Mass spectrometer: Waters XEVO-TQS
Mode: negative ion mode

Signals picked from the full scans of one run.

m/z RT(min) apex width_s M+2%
146.873 2.24 1.8e6 39 -
260.023 2.24 1.6e6 14 -
205.403 2.28 5.3e6 16 -
132.657 2.28 5.0e6 20 -
160.001 2.28 4.2e6 18 -
233.322 2.28 3.9e6 24 -
236.908 2.28 3.8e6 53 -
216.545 2.28 3.3e6 43 -
208.220 2.28 3.3e6 31 -
237.036 2.28 3.1e6 55 -
330.585 2.28 2.8e6 31 -
213.023 2.28 2.8e6 65 -
208.028 2.28 2.7e6 65 -
215.008 2.28 2.7e6 18 -
136.627 2.28 2.4e6 53 -
132.401 2.28 2.4e6 20 -
136.819 2.28 2.4e6 53 -
332.570 2.28 2.4e6 49 -
217.057 2.28 2.3e6 8 -
168.838 2.28 2.1e6 49 -
233.386 2.28 2.0e6 43 -
332.250 2.28 1.9e6 24 -
321.301 2.28 1.9e6 18 -
218.722 2.28 1.8e6 29 -
61.891 2.31 8.7e6 16 -
234.666 2.31 5.8e6 67 -
160.065 2.31 5.8e6 24 -
135.026 2.31 5.4e6 16 -
205.979 2.31 5.1e6 43 -
161.922 2.31 4.7e6 14 -
160.193 2.31 4.4e6 16 -
159.617 2.31 4.3e6 35 -
332.506 2.31 4.3e6 14 -
230.568 2.31 4.2e6 39 -
325.527 2.31 3.2e6 57 -
233.258 2.31 3.0e6 77 -
114.918 2.31 2.9e6 33 -
207.900 2.31 2.7e6 53 -
161.410 2.31 2.6e6 39 -
294.536 2.31 2.4e6 16 -
187.665 2.31 2.4e6 51 -
231.209 2.31 2.4e6 51 -
114.982 2.31 2.4e6 16 -
208.092 2.31 2.4e6 47 -
320.661 2.31 2.3e6 18 -
169.158 2.31 2.3e6 24 -
187.409 2.31 2.1e6 47 -
314.322 2.31 2.1e6 37 -
330.393 2.31 2.1e6 24 -
332.890 2.31 1.9e6 41 -
311.632 2.31 1.7e6 20 -
312.977 2.31 1.7e6 12 -
232.617 2.34 1.1e7 45 -
61.827 2.34 8.5e6 16 -
62.147 2.34 8.0e6 16 -
233.066 2.34 6.9e6 39 -
61.186 2.34 6.8e6 16 -
235.051 2.34 6.7e6 51 -
234.859 2.34 6.3e6 37 -
61.122 2.34 6.3e6 20 -
62.275 2.34 5.9e6 12 -
61.507 2.34 5.8e6 18 -
94.809 2.34 5.4e6 29 -
159.681 2.34 4.9e6 27 -
136.435 2.34 4.6e6 14 -
159.873 2.34 4.5e6 35 -
159.809 2.34 4.4e6 35 -
159.553 2.34 4.4e6 35 -
205.467 2.34 4.2e6 53 -
132.977 2.34 4.0e6 20 -
325.015 2.34 3.7e6 24 -
161.602 2.34 3.6e6 39 -
214.624 2.34 3.6e6 20 -
214.880 2.34 3.4e6 73 -
214.752 2.34 3.1e6 55 -
514.339 2.34 3.1e6 22 -
237.100 2.34 3.1e6 55 -
236.523 2.34 3.0e6 67 -
61.379 2.34 3.0e6 16 -
136.691 2.34 2.9e6 14 -
188.049 2.34 2.9e6 14 -
162.242 2.34 2.8e6 31 -
259.767 2.34 2.7e6 47 -
159.361 2.34 2.6e6 22 -
161.346 2.34 2.4e6 22 -
332.634 2.34 2.4e6 51 -
234.154 2.34 2.3e6 45 -
162.306 2.34 2.3e6 8 -
136.563 2.34 2.3e6 51 -
114.854 2.34 2.2e6 27 -
117.095 2.34 2.1e6 41 -
311.504 2.34 2.1e6 18 -
114.790 2.34 2.0e6 43 -
222.052 2.34 1.9e6 27 -
216.801 2.34 1.9e6 37 -
117.159 2.34 1.9e6 29 -
334.939 2.34 1.8e6 29 -
219.362 2.34 1.7e6 20 -
336.924 2.34 1.6e6 29 -
335.195 2.34 1.5e6 24 -
124.139 2.34 1.5e6 16 -
189.970 2.34 1.5e6 16 -
137.268 2.34 1.3e6 20 -
232.938 2.38 7.8e6 57 -
136.307 2.38 7.8e6 20 -
234.923 2.38 7.6e6 43 -
62.211 2.38 7.4e6 16 -
233.002 2.38 7.2e6 82 -
60.738 2.38 6.9e6 16 -
94.873 2.38 6.7e6 12 -
234.987 2.38 6.6e6 47 -
95.065 2.38 6.1e6 14 -
60.610 2.38 6.0e6 12 -
206.171 2.38 5.3e6 31 -
205.851 2.38 5.3e6 47 -
233.130 2.38 5.3e6 53 -
203.802 2.38 5.2e6 80 -
95.193 2.38 5.2e6 22 -
233.194 2.38 5.1e6 29 -
235.179 2.38 4.7e6 27 -
133.041 2.38 4.6e6 20 -
61.443 2.38 4.4e6 14 -
135.090 2.38 4.3e6 16 -
132.465 2.38 4.1e6 24 -
114.726 2.38 3.8e6 16 -
203.418 2.38 3.8e6 114 -
133.233 2.38 3.7e6 18 -
137.011 2.38 3.6e6 33 -
132.849 2.38 3.5e6 110 -
161.794 2.38 3.4e6 24 -
324.823 2.38 3.4e6 20 -
132.913 2.38 3.3e6 69 -
334.619 2.38 3.3e6 10 -
146.681 2.38 3.2e6 20 -
159.425 2.38 3.1e6 49 -
147.065 2.38 3.0e6 12 -
162.114 2.38 3.0e6 31 -
206.299 2.38 2.9e6 45 -
146.937 2.38 2.9e6 22 -
332.442 2.38 2.8e6 24 -
214.368 2.38 2.7e6 29 -
334.747 2.38 2.7e6 12 -
115.046 2.38 2.7e6 33 -
207.324 2.38 2.7e6 39 -
136.499 2.38 2.6e6 20 -
214.496 2.38 2.5e6 47 -
96.794 2.38 2.4e6 20 -
169.094 2.38 2.3e6 43 -
314.450 2.38 2.3e6 20 -
187.537 2.38 2.3e6 45 -
325.591 2.38 2.3e6 16 -
135.346 2.38 2.2e6 27 -
117.031 2.38 2.2e6 33 -
173.385 2.38 2.2e6 22 -
136.883 2.38 2.1e6 27 -
260.088 2.38 2.1e6 51 -
224.229 2.38 1.8e6 14 -
187.729 2.38 1.8e6 51 -
321.429 2.38 1.7e6 12 -
225.382 2.38 1.6e6 16 -
339.101 2.38 1.5e6 12 -
154.942 2.38 1.4e6 14 -
61.251 2.41 9.9e6 8 -
136.179 2.41 9.6e6 22 -
61.635 2.41 9.1e6 16 -
61.763 2.41 8.9e6 16 -
60.802 2.41 8.9e6 14 -
60.930 2.41 8.3e6 16 -
61.699 2.41 8.2e6 16 -
62.083 2.41 8.0e6 18 -
60.674 2.41 7.9e6 14 -
62.019 2.41 7.8e6 14 -
60.866 2.41 7.4e6 16 -
61.571 2.41 6.7e6 16 -
234.538 2.41 6.4e6 75 -
135.154 2.41 5.7e6 18 -
136.371 2.41 5.5e6 10 -
203.930 2.41 5.5e6 31 -
60.546 2.41 5.1e6 16 -
134.898 2.41 5.0e6 22 -
95.257 2.41 4.9e6 14 -
204.186 2.41 4.8e6 12 -
161.730 2.41 4.7e6 35 -
162.178 2.41 4.4e6 12 -
206.235 2.41 4.4e6 16 -
159.745 2.41 4.3e6 41 -
132.593 2.41 4.3e6 14 -
95.321 2.41 4.2e6 18 -
162.050 2.41 4.2e6 20 -
134.770 2.41 4.1e6 20 -
212.575 2.41 4.1e6 20 -
161.986 2.41 4.1e6 27 -
133.169 2.41 4.0e6 20 -
215.136 2.41 3.8e6 22 -
223.973 2.41 3.5e6 10 -
159.489 2.41 3.5e6 37 -
161.474 2.41 3.5e6 37 -
235.243 2.41 3.3e6 33 -
62.339 2.41 3.3e6 14 -
115.110 2.41 3.1e6 35 -
